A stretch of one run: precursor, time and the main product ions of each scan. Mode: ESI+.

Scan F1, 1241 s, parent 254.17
[236.0459,100]
[235.1896,15]
[212.1200,16]
[204.1114,72]
[203.1690,33]
[192.1922,14]
[184.1357,14]
[181.1076,12]
[166.0795,12]
[164.1454,18]
[149.9985,22]
[149.0675,13]
[147.1617,13]
[101.9727,12]

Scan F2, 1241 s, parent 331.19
[313.8598,5]
[313.0853,100]
[303.1919,6]
[295.2084,19]
[285.1396,23]
[275.1594,4]
[271.0764,6]
[267.0774,4]
[257.1476,8]
[252.9574,4]
[251.1038,4]
[239.1000,4]
[233.0228,5]
[203.1615,5]

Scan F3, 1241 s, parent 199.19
[182.0471,64]
[181.0996,100]
[171.0793,11]
[163.9869,32]
[157.8939,13]
[157.0095,23]
[153.0128,12]
[143.0263,22]
[107.9303,13]
[98.0106,21]
[96.9495,18]
[84.0389,16]
[81.0782,12]
[69.0622,13]

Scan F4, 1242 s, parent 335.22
[318.1837,12]
[317.1510,97]
[303.1756,5]
[299.1847,19]
[289.0677,13]
[275.1234,6]
[273.1104,4]
[271.0863,8]
[260.9081,3]
[247.2466,5]
[239.1138,4]
[222.9542,100]
[205.1644,4]
[148.9762,11]

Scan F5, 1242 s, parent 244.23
[231.8899,4]
[229.2054,3]
[227.1886,28]
[226.0965,100]
[223.7397,4]
[216.0986,13]
[208.1657,32]
[201.8778,7]
[201.1207,3]
[200.0362,4]
[198.1120,4]
[190.2191,6]
[184.1826,4]
[170.0291,3]

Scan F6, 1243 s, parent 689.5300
[680.3120,17]
[672.4495,10]
[671.3148,100]
[645.4687,24]
[642.9732,18]
[641.4785,9]
[628.1306,9]
[627.3404,15]
[569.8141,12]
[562.5652,9]
[482.5568,9]
[433.2820,14]
[381.3900,9]
[359.1551,10]

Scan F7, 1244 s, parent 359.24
[342.1088,23]
[341.1019,100]
[331.1725,5]
[323.0430,12]
[317.1920,7]
[315.2810,15]
[313.8895,11]
[313.0930,27]
[301.3510,6]
[300.0870,4]
[299.2452,5]
[298.1933,5]
[281.0925,6]
[232.1504,4]

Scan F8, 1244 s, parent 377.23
[360.1097,14]
[359.0692,100]
[358.3679,14]
[345.3451,4]
[341.1167,15]
[333.2168,13]
[332.0124,10]
[331.0938,15]
[322.8681,6]
[317.1147,13]
[315.3129,4]
[313.0723,9]
[303.2584,8]
[233.2780,4]

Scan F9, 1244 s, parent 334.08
[317.1011,18]
[316.0793,100]
[315.1737,49]
[306.2339,11]
[298.2932,11]
[297.0936,13]
[290.3032,14]
[289.1543,21]
[288.1964,23]
[287.2081,20]
[274.0780,8]
[273.2025,7]
[272.0065,16]
[243.1231,8]

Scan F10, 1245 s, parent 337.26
[320.0816,10]
[319.1051,100]
[309.0702,8]
[307.3080,5]
[305.1505,3]
[301.2012,19]
[293.1262,5]
[292.1780,6]
[291.0096,14]
[279.1949,6]
[277.0422,8]
[233.9136,4]
[175.1887,3]
[164.1288,4]

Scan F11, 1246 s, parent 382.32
[365.1250,38]
[364.1026,100]
[347.2011,11]
[346.1633,7]
[337.2479,11]
[336.1699,9]
[326.0226,5]
[322.0576,13]
[319.1334,13]
[310.0126,5]
[257.0698,7]
[255.2007,7]
[232.1531,5]
[174.9716,9]

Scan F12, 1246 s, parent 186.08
[169.1252,6]
[168.0211,100]
[165.1651,9]
[158.0279,8]
[144.1233,29]
[139.9422,14]
[138.1057,9]
[130.1002,22]
[126.9673,7]
[125.9419,20]
[116.0473,28]
[102.1042,31]
[87.9112,47]
[59.8978,6]

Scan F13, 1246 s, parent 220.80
[204.0767,100]
[202.9996,75]
[202.1293,51]
[193.1325,9]
[192.1184,9]
[179.1787,10]
[178.0106,7]
[177.1511,9]
[175.9364,7]
[175.1020,10]
[162.9488,9]
[161.8953,7]
[161.1095,16]
[133.1446,8]

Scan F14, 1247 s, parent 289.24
[272.1278,8]
[271.0468,100]
[261.1565,20]
[253.0795,10]
[245.2883,5]
[243.2040,16]
[231.0658,5]
[229.1087,5]
[215.1203,7]
[211.1874,4]
[201.0922,4]
[191.0389,61]
[187.0158,5]
[162.0741,5]

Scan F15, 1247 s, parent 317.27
[300.1114,12]
[299.0809,100]
[289.2018,4]
[285.1227,3]
[281.0747,9]
[275.3159,4]
[273.2440,5]
[272.0638,5]
[271.1740,14]
[259.1799,4]
[257.1994,6]
[253.1659,8]
[243.1596,3]
[189.1563,4]

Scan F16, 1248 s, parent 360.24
[343.1591,37]
[342.1715,100]
[341.2099,16]
[328.1532,10]
[324.2007,8]
[318.2826,7]
[316.3168,12]
[315.1400,17]
[314.0355,16]
[285.1754,8]
[282.2620,7]
[243.2086,6]
[236.1860,7]
[185.1694,12]

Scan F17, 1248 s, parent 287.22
[270.1909,9]
[269.0169,100]
[259.1310,10]
[251.0769,10]
[245.1190,5]
[242.0428,5]
[241.1432,15]
[231.1076,5]
[229.0912,4]
[227.0996,6]
[213.2581,4]
[184.9133,4]
[177.1521,4]
[173.1793,4]

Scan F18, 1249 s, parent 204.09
[192.0608,3]
[189.1671,7]
[187.0989,3]
[186.0242,100]
[168.0036,48]
[162.1147,7]
[157.9518,2]
[148.0921,2]
[144.9741,3]
[144.1183,2]
[137.9053,11]
[134.0318,6]
[125.9632,54]
[67.9932,2]

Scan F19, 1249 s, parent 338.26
[321.1073,33]
[320.1613,100]
[306.1006,5]
[303.1953,6]
[302.1060,17]
[297.1550,9]
[294.9950,9]
[294.1610,6]
[293.0803,22]
[292.1497,15]
[274.2227,9]
[245.1481,6]
[175.9980,7]
[159.8999,8]

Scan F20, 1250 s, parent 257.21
[240.1335,20]
[239.0965,100]
[238.2155,7]
[236.8458,4]
[229.1303,10]
[221.0575,43]
[215.1703,6]
[214.0893,5]
[213.0561,5]
[212.1015,4]
[210.9897,12]
[203.1536,6]
[197.0747,6]
[169.0865,6]

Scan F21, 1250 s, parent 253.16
[235.1137,100]
[216.9963,7]
[204.1499,20]
[203.0867,69]
[197.1086,10]
[191.2168,7]
[175.0494,7]
[163.1095,8]
[161.0757,8]
[149.1287,9]
[147.0699,23]
[134.9685,8]
[132.9454,10]
[100.9088,21]

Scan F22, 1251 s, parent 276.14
[259.1295,11]
[258.0708,100]
[255.0579,9]
[248.2433,12]
[240.1320,18]
[234.1700,12]
[232.0799,13]
[230.1805,26]
[218.0740,10]
[217.1387,9]
[216.1368,17]
[186.1228,6]
[150.1620,7]
[147.1466,6]

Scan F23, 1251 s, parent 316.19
[299.2168,12]
[298.0316,50]
[280.0514,3]
[274.2643,3]
[272.0307,3]
[271.2326,2]
[270.0934,33]
[260.1657,2]
[257.2471,2]
[246.1569,2]
[232.0043,100]
[216.1442,2]
[215.0097,13]
[186.0325,8]

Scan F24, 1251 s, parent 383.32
[374.4038,4]
[366.2705,9]
[365.0975,100]
[347.1720,15]
[340.0307,5]
[338.1331,9]
[337.1954,10]
[329.2057,15]
[327.1589,6]
[323.0319,7]
[321.1940,7]
[320.1399,9]
[275.1492,9]
[174.8525,6]

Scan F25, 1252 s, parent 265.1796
[248.0389,6]
[247.0171,66]
[237.0141,8]
[223.2471,5]
[221.0655,7]
[219.1591,18]
[209.0484,100]
[207.0111,6]
[205.0618,11]
[191.0162,69]
[185.1145,6]
[163.1576,9]
[148.9902,10]
[135.0240,47]

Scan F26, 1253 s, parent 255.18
[237.0252,79]
[219.1541,10]
[205.0811,100]
[199.0086,13]
[185.0633,12]
[167.1154,12]
[163.0775,13]
[151.0953,36]
[149.0584,19]
[137.1233,8]
[135.0651,14]
[120.9625,9]
[108.9751,10]
[94.9677,11]

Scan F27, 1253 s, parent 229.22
[212.1157,10]
[211.0638,100]
[207.8918,3]
[200.9602,20]
[193.2170,13]
[187.9209,5]
[187.1228,10]
[184.9855,4]
[183.1229,8]
[173.1671,5]
[171.1832,6]
[169.0102,5]
[157.0952,3]
[150.9611,4]

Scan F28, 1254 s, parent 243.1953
[226.0740,2]
[225.0733,100]
[224.1073,1]
[215.0551,1]
[207.1227,21]
[198.0905,2]
[197.1490,2]
[189.0986,3]
[187.0844,1]
[169.0068,1]
[141.1365,1]

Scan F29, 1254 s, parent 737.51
[720.2228,13]
[719.2241,100]
[701.0952,29]
[693.0588,26]
[680.6421,15]
[679.4572,29]
[664.3876,12]
[621.6351,10]
[610.3563,26]
[609.2902,12]
[591.1479,12]
[556.9818,11]
[521.0747,11]
[369.0643,11]

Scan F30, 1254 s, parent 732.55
[723.3632,23]
[715.3538,91]
[714.8337,100]
[714.0185,90]
[696.2460,37]
[689.3644,15]
[688.0851,17]
[672.4725,19]
[604.0989,42]
[546.0159,14]
[541.1559,25]
[420.4016,15]
[409.1884,16]
[318.0359,14]

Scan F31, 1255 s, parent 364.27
[347.0493,64]
[346.1010,100]
[336.2655,10]
[332.3054,6]
[328.0909,11]
[322.0909,8]
[321.2451,6]
[319.1229,29]
[318.2423,18]
[303.0453,6]
[301.0948,14]
[277.2635,6]
[248.0580,9]
[219.1032,15]

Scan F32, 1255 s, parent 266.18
[249.2020,16]
[248.1033,100]
[238.1859,16]
[230.1569,10]
[220.1919,16]
[210.0506,46]
[209.1401,20]
[191.9987,37]
[191.0066,14]
[186.1276,20]
[150.0166,13]
[148.9901,13]
[136.0388,16]
[134.9448,20]

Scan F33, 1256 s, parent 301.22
[284.1286,15]
[283.0963,100]
[273.1964,6]
[269.1786,5]
[265.1123,13]
[259.2676,9]
[257.1273,9]
[255.1107,31]
[241.1776,7]
[227.1951,9]
[221.2219,5]
[215.1156,6]
[201.1692,6]
[187.1446,6]

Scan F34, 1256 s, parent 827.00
[808.9629,73]
[808.3085,52]
[790.9744,100]
[790.0196,39]
[783.3867,79]
[772.4775,30]
[763.0183,56]
[761.0821,43]
[747.4370,31]
[701.1418,74]
[621.2542,32]
[609.0373,47]
[531.2076,48]
[455.2368,43]

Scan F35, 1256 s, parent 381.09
[364.0157,6]
[363.0845,100]
[362.2813,15]
[345.1279,19]
[336.2232,11]
[335.1986,13]
[325.3010,6]
[321.2142,8]
[316.9363,5]
[308.8158,9]
[306.9321,6]
[279.2124,7]
[239.1816,7]
[235.2284,9]

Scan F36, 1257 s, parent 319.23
[304.1831,4]
[302.2429,5]
[301.0904,100]
[291.2479,7]
[287.1658,4]
[283.1244,13]
[277.0110,4]
[275.2835,4]
[273.2356,15]
[261.1190,11]
[259.2314,10]
[245.1432,8]
[241.2316,5]
[233.1796,6]

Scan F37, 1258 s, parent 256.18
[239.1371,36]
[238.0731,79]
[206.1929,100]
[205.1548,44]
[186.1462,16]
[182.0899,19]
[166.2072,17]
[152.0726,33]
[151.0248,37]
[150.0251,19]
[149.1662,16]
[116.8955,16]
[109.0526,19]
[95.0271,20]

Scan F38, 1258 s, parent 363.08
[345.0937,100]
[344.2055,33]
[335.1116,7]
[331.1284,8]
[327.2082,20]
[318.2042,7]
[317.1072,25]
[303.2103,11]
[299.1433,11]
[249.0813,6]
[236.1012,14]
[235.1364,18]
[218.1794,8]
[217.2186,8]

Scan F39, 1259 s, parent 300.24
[283.1879,27]
[282.1272,100]
[273.1646,5]
[272.2261,9]
[271.0041,5]
[264.1982,11]
[257.2461,5]
[256.2808,9]
[255.0829,69]
[254.1234,21]
[241.2568,7]
[240.1097,16]
[237.1089,8]
[173.1649,5]

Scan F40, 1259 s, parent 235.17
[220.0970,7]
[218.1019,8]
[217.0645,100]
[207.1458,7]
[203.0265,5]
[199.0706,5]
[194.0546,6]
[193.1403,19]
[191.1842,8]
[179.0643,56]
[176.1181,5]
[175.1782,18]
[162.8491,7]
[149.0072,8]

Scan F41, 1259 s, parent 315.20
[298.1045,4]
[297.1101,100]
[287.1688,7]
[279.1176,14]
[271.0586,4]
[269.3063,23]
[259.0941,7]
[257.2368,6]
[255.2362,9]
[241.0228,9]
[232.9790,5]
[227.0629,4]
[215.1586,4]
[212.1378,4]

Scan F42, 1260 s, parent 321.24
[303.1472,100]
[293.1595,6]
[291.2562,5]
[289.1403,6]
[285.0900,19]
[275.1315,19]
[261.1903,8]
[259.2815,4]
[257.2161,3]
[249.1989,3]
[233.1320,4]
[207.1683,4]
[195.1777,4]
[149.0166,4]

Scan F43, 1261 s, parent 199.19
[182.0620,20]
[181.1346,100]
[171.0839,15]
[156.9590,31]
[152.9926,15]
[143.0114,12]
[139.0523,16]
[114.9849,11]
[110.9954,11]
[97.0519,15]
[94.0256,13]
[83.9389,14]
[83.0142,12]
[69.9020,11]

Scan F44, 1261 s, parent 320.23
[302.8770,5]
[302.0475,100]
[298.8641,4]
[292.1143,11]
[284.0316,26]
[276.0809,7]
[274.0862,16]
[261.1531,5]
[260.2006,7]
[256.2043,9]
[246.0774,5]
[242.0422,5]
[235.2287,4]
[180.1432,6]

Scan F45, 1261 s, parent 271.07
[254.0970,13]
[253.1049,100]
[252.1681,14]
[243.0842,23]
[235.0084,26]
[225.0491,19]
[217.0412,21]
[215.0595,12]
[200.8952,13]
[199.1298,16]
[181.0551,18]
[152.8548,49]
[145.0530,38]
[130.9569,30]

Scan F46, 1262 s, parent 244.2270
[227.1756,100]
[226.0734,26]
[216.1340,2]
[208.0758,2]
[202.9711,2]
[202.0131,3]
[200.9441,1]

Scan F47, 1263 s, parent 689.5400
[672.0891,84]
[671.1547,100]
[653.2124,44]
[645.4883,17]
[623.7971,24]
[618.0963,17]
[610.1863,17]
[599.2805,12]
[552.9960,14]
[543.0735,18]
[477.0972,13]
[397.3771,23]
[331.1571,13]
[278.0728,24]

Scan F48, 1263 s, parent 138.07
[138.0685,100]
[121.0215,12]
[111.0577,6]
[110.0970,12]
[109.1186,10]
[108.0833,1]
[95.9645,53]
[94.9446,3]
[83.8856,2]
[81.9064,3]
[80.8808,2]
[78.9480,4]

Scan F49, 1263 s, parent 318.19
[302.9733,10]
[301.2040,14]
[300.0160,100]
[290.1784,5]
[282.2738,5]
[274.1846,8]
[273.2625,5]
[272.1366,24]
[262.1695,5]
[254.2462,10]
[246.2158,5]
[229.1992,7]
[218.1117,6]
[161.1503,6]

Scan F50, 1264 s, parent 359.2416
[342.0259,24]
[341.1431,100]
[339.9338,5]
[337.6646,4]
[331.1942,4]
[327.1793,5]
[323.0351,27]
[315.2169,10]
[314.2296,9]
[313.0817,23]
[299.1276,20]
[297.1589,4]
[285.2783,4]
[201.0676,4]

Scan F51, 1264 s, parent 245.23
[228.1745,99]
[227.0764,100]
[218.0873,9]
[217.0129,22]
[208.9570,6]
[205.0552,6]
[204.0318,10]
[203.0828,28]
[201.0175,10]
[200.1218,8]
[198.9893,14]
[189.2391,12]
[185.0961,7]
[172.1378,4]

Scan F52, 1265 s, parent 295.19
[295.1884,19]
[278.1607,8]
[277.0732,100]
[276.2429,7]
[267.0593,11]
[263.0284,14]
[259.0951,12]
[253.0463,7]
[251.2522,6]
[249.0581,15]
[239.1412,36]
[235.0921,10]
[233.1621,7]
[221.2061,8]

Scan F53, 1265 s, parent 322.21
[305.0327,8]
[304.1963,100]
[286.2426,7]
[280.0284,3]
[278.1901,6]
[275.9980,19]
[262.1001,2]
[260.2996,2]
[248.0624,2]
[247.2207,2]
[236.9099,2]
[234.2509,2]
[216.0419,2]
[192.0810,2]

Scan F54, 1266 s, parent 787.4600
[769.4555,100]
[768.8810,40]
[765.0998,12]
[751.1995,49]
[744.1115,18]
[742.9033,9]
[656.3021,11]
[654.8689,10]
[607.6447,8]
[578.9763,9]
[441.0543,26]
[436.8391,10]
[401.8478,11]
[385.1005,12]

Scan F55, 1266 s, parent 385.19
[368.0930,13]
[367.0281,100]
[357.1492,4]
[353.1055,6]
[349.1075,57]
[341.1581,14]
[339.2755,13]
[338.7620,4]
[327.2221,6]
[315.0959,4]
[301.2703,4]
[277.1140,7]
[265.1674,5]
[175.0857,6]

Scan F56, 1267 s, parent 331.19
[314.0723,10]
[313.0496,100]
[303.1530,9]
[299.0382,6]
[295.0851,21]
[289.2733,11]
[286.9996,6]
[285.1431,21]
[283.0771,7]
[272.0675,6]
[271.0751,13]
[267.1655,10]
[247.0742,6]
[233.0633,6]

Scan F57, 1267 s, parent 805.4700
[787.1476,100]
[769.7079,23]
[768.6773,17]
[751.9456,11]
[686.9001,10]
[657.9704,10]
[591.0900,8]
[490.1526,14]
[479.3385,12]
[476.2089,7]
[429.3052,13]
[418.0633,18]
[417.1819,9]
[303.0912,6]

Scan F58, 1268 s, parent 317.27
[300.0428,10]
[299.0911,100]
[289.2910,5]
[281.1575,14]
[275.1131,5]
[271.3328,22]
[260.9552,5]
[257.0464,11]
[255.0730,5]
[253.2017,5]
[243.0788,5]
[229.1120,5]
[215.1145,5]
[189.2298,6]

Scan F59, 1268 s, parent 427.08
[410.0461,6]
[409.0627,100]
[408.3079,64]
[391.2866,14]
[383.2782,9]
[382.1787,14]
[381.1382,29]
[369.2410,17]
[367.1328,10]
[363.1469,12]
[317.1979,7]
[300.3154,13]
[281.1286,6]
[269.1356,18]

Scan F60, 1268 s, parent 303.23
[286.2020,8]
[285.1539,100]
[275.1953,5]
[271.2243,4]
[267.0960,12]
[260.9794,5]
[258.0734,4]
[257.1614,20]
[247.0863,5]
[243.1109,7]
[241.0060,4]
[233.2018,4]
[215.0221,4]
[193.2093,4]

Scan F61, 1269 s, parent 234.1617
[216.0898,9]
[198.1267,90]
[181.0653,64]
[163.1165,100]
[135.0741,4]
[128.0481,5]
[123.0801,4]
[120.9771,10]
[113.9645,7]
[111.0199,7]
[106.9851,8]
[97.0326,6]
[94.9877,4]
[80.9200,6]

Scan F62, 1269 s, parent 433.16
[416.2108,8]
[415.1702,100]
[414.1999,29]
[397.1078,25]
[389.2760,8]
[387.2182,12]
[375.3516,10]
[369.2560,7]
[305.0729,13]
[288.2916,8]
[287.2003,17]
[270.1052,13]
[269.1836,17]
[134.9391,6]

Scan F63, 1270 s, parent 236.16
[219.0169,9]
[217.9879,27]
[200.1698,6]
[198.1614,78]
[193.9939,6]
[181.0743,68]
[180.0612,9]
[163.0934,100]
[135.0733,6]
[125.0116,6]
[110.9813,8]
[109.0407,8]
[96.9131,7]
[80.9993,9]

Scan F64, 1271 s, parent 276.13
[259.1752,24]
[258.1153,100]
[257.3203,18]
[245.8913,20]
[234.8429,10]
[234.1474,14]
[232.0949,10]
[230.0937,42]
[220.1182,16]
[218.1558,20]
[204.1896,9]
[188.2387,22]
[165.1853,10]
[160.1902,15]

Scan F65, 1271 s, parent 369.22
[352.1208,17]
[351.0971,100]
[350.3332,15]
[341.1101,5]
[333.1264,23]
[325.0007,6]
[324.2391,15]
[323.3006,22]
[309.0913,5]
[285.1942,5]
[273.1017,5]
[267.2641,5]
[241.0767,8]
[151.1420,5]

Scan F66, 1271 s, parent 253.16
[236.0875,9]
[235.0636,94]
[217.2276,9]
[206.9509,15]
[203.0770,100]
[197.0329,9]
[193.0331,11]
[183.0619,10]
[163.1267,9]
[149.1379,17]
[147.0265,37]
[133.1173,9]
[120.9713,16]
[106.9579,9]

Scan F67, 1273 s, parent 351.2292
[333.0542,100]
[332.1618,4]
[315.1425,9]
[305.0132,7]
[297.1004,83]
[293.1791,2]
[287.0943,14]
[279.1846,24]
[269.2801,4]
[251.0502,16]
[233.1473,25]
[223.0978,2]
[215.0801,13]
[183.1901,2]

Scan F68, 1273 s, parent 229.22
[214.2209,4]
[212.1973,4]
[211.0412,100]
[208.9952,4]
[201.1119,5]
[193.0744,20]
[188.0431,6]
[187.0903,6]
[183.0740,4]
[173.0658,4]
[137.0636,4]
[123.1191,5]
[111.0733,5]
[94.9815,4]

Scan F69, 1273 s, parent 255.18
[237.0651,100]
[227.0924,62]
[219.1022,12]
[209.0840,21]
[205.1424,92]
[199.0571,19]
[185.1370,13]
[151.0384,74]
[149.0782,18]
[137.1318,13]
[134.9837,20]
[120.9959,12]
[108.8943,17]
[94.9555,21]

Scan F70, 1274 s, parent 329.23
[312.0234,10]
[311.0875,100]
[301.0670,9]
[293.1712,14]
[287.1229,7]
[283.1513,20]
[273.0140,8]
[269.0168,7]
[241.2740,7]
[227.1353,10]
[202.1339,29]
[201.2076,21]
[183.0509,18]
[128.9909,38]

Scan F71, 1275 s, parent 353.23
[336.2030,8]
[335.1324,100]
[317.2408,10]
[308.0400,4]
[306.9443,6]
[299.2337,10]
[297.1242,82]
[296.3110,6]
[293.0976,4]
[289.1172,12]
[279.1604,21]
[251.2614,13]
[233.1324,21]
[215.1240,10]

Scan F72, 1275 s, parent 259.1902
[242.9961,15]
[242.1198,100]
[241.2034,8]
[232.1375,3]
[218.8975,6]
[218.1050,3]
[214.0600,3]
[204.1317,2]
[202.2299,2]
[200.9677,2]
[200.1250,4]
[199.0389,2]
[174.1496,2]
[156.1463,2]

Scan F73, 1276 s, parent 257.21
[242.1361,4]
[240.1666,7]
[239.1091,100]
[229.1746,13]
[221.1024,65]
[215.0713,8]
[214.1708,5]
[211.1192,5]
[205.1637,7]
[203.1547,13]
[201.1165,4]
[197.0987,5]
[182.9823,4]
[169.0121,5]

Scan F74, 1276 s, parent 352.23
[335.0208,13]
[334.1090,100]
[333.0229,6]
[316.0628,10]
[307.1139,14]
[306.2476,6]
[298.0989,77]
[297.1143,10]
[296.1089,25]
[280.0675,22]
[270.2237,8]
[252.2528,16]
[234.2130,16]
[216.2450,11]

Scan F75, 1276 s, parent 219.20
[203.1464,27]
[201.0848,49]
[191.1294,10]
[176.9806,14]
[174.9741,7]
[173.0768,8]
[163.0219,47]
[161.0886,25]
[149.1538,6]
[147.1449,6]
[145.0139,100]
[135.0279,6]
[106.9607,8]
[88.9099,35]

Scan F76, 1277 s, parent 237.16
[218.9882,100]
[209.0432,19]
[201.2094,6]
[199.2400,68]
[194.9357,9]
[193.1688,9]
[191.2336,10]
[182.1058,46]
[181.0739,7]
[177.1576,11]
[164.0246,83]
[163.1478,7]
[143.1266,7]
[108.0565,6]

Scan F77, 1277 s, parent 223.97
[206.0268,66]
[205.0206,100]
[195.0450,13]
[182.8742,65]
[182.0576,23]
[180.9682,25]
[180.1787,15]
[178.0148,33]
[177.1015,32]
[164.9545,83]
[164.0278,19]
[163.0094,46]
[149.0537,18]
[121.0250,18]

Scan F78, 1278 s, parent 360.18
[343.2211,15]
[342.1284,100]
[341.3517,16]
[324.1285,7]
[315.2867,8]
[314.1924,8]
[312.1124,62]
[297.1147,6]
[294.1049,11]
[255.0755,20]
[227.1088,43]
[209.1008,22]
[173.0814,12]
[106.0133,6]

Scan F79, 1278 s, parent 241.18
[224.0376,8]
[223.1847,100]
[213.0710,9]
[205.1870,11]
[199.9705,7]
[198.9747,11]
[197.0361,3]
[195.0591,7]
[185.1553,5]
[181.0875,8]
[179.1244,5]
[169.1278,8]
[158.0843,3]
[151.8566,4]

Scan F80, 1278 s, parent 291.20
[274.1384,17]
[273.0675,100]
[263.1239,11]
[259.0643,7]
[255.2216,9]
[249.1814,13]
[247.1732,7]
[245.0571,8]
[235.2086,5]
[233.2280,6]
[230.9390,7]
[229.0597,6]
[227.1498,9]
[190.9990,33]

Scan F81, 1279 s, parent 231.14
[214.0044,4]
[213.0587,81]
[211.1617,2]
[203.0874,9]
[190.0253,4]
[188.8934,9]
[187.1588,3]
[185.0965,13]
[175.0236,100]
[173.1328,4]
[171.0447,41]
[157.2020,3]
[133.0882,36]
[95.0380,2]

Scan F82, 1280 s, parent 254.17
[237.1290,8]
[236.0827,100]
[218.1657,11]
[208.0800,10]
[204.2397,37]
[198.2121,10]
[193.9896,8]
[170.1209,9]
[164.1437,9]
[162.0141,26]
[148.1546,26]
[112.0630,13]
[101.9642,9]
[100.9314,16]

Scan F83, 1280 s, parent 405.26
[388.0394,12]
[387.0587,100]
[370.2044,5]
[369.1507,21]
[361.1732,5]
[360.3436,5]
[359.1438,12]
[351.2021,4]
[345.1705,5]
[343.0873,6]
[327.1270,7]
[277.1954,7]
[271.1178,4]
[263.2942,4]

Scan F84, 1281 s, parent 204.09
[189.0721,10]
[186.9705,9]
[185.9862,100]
[176.2122,12]
[167.9603,46]
[163.1335,7]
[162.0843,15]
[161.0828,7]
[158.0078,4]
[148.0578,11]
[144.0138,3]
[138.0023,8]
[125.9824,43]
[99.0030,3]

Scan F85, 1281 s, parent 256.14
[239.1773,11]
[238.1141,74]
[237.0926,33]
[228.1013,100]
[227.1513,49]
[210.0241,11]
[206.1799,24]
[205.0949,34]
[200.1575,24]
[199.0853,16]
[152.1095,10]
[151.0327,26]
[135.0810,11]
[104.9090,22]

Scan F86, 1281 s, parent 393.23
[376.2032,12]
[375.1378,100]
[357.2549,22]
[351.9067,6]
[349.2725,16]
[348.3591,8]
[347.1481,18]
[335.0628,9]
[333.0601,13]
[331.0638,6]
[329.1436,6]
[313.0457,7]
[297.1400,5]
[293.1918,6]

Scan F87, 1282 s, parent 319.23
[309.8880,3]
[301.2133,100]
[290.9223,4]
[288.2265,3]
[283.1687,13]
[273.2987,18]
[261.0739,4]
[259.0352,7]
[257.2317,5]
[255.2278,4]
[249.1569,5]
[221.1881,3]
[203.0957,3]
[191.1909,4]

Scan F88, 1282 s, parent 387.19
[378.2850,3]
[370.1479,9]
[369.0613,100]
[351.0095,74]
[343.2078,5]
[342.2418,3]
[341.2422,7]
[333.2613,8]
[331.1441,7]
[329.0246,4]
[315.0184,6]
[313.2488,3]
[277.2144,28]
[258.9667,4]

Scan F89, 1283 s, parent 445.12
[427.0632,34]
[426.2548,12]
[413.1281,3]
[409.1345,8]
[400.0776,4]
[399.1277,12]
[391.0755,2]
[385.2319,5]
[371.3190,2]
[318.1125,100]
[317.1360,5]
[300.2414,14]
[299.3139,3]
[274.3334,3]

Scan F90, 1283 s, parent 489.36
[472.1575,28]
[471.1103,100]
[456.9964,8]
[454.1147,13]
[453.1377,19]
[445.1372,10]
[444.1619,12]
[443.1845,10]
[439.0848,9]
[429.3303,12]
[427.2716,8]
[416.3768,7]
[362.1967,7]
[361.2437,20]

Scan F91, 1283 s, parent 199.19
[182.0403,35]
[181.0519,100]
[171.1329,38]
[163.0743,15]
[157.1087,38]
[153.1453,25]
[143.0766,25]
[128.9878,18]
[110.9741,24]
[98.1134,16]
[97.0743,17]
[93.9717,13]
[83.9304,15]
[82.8712,16]

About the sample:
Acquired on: 7T LTQ FT Ultra, Thermo Fisher Scientific
Study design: Dissolved organic matter in reef seawater was profiled to test how sponge metabolism changes its composition. Seawater entering (inhalant) and exiting (exhalent) two Caribbean sponge species was compared with off reef seawater.
Run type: pooled QC
Method: reverse phase LC, positive ESI, FT-ICR
Title: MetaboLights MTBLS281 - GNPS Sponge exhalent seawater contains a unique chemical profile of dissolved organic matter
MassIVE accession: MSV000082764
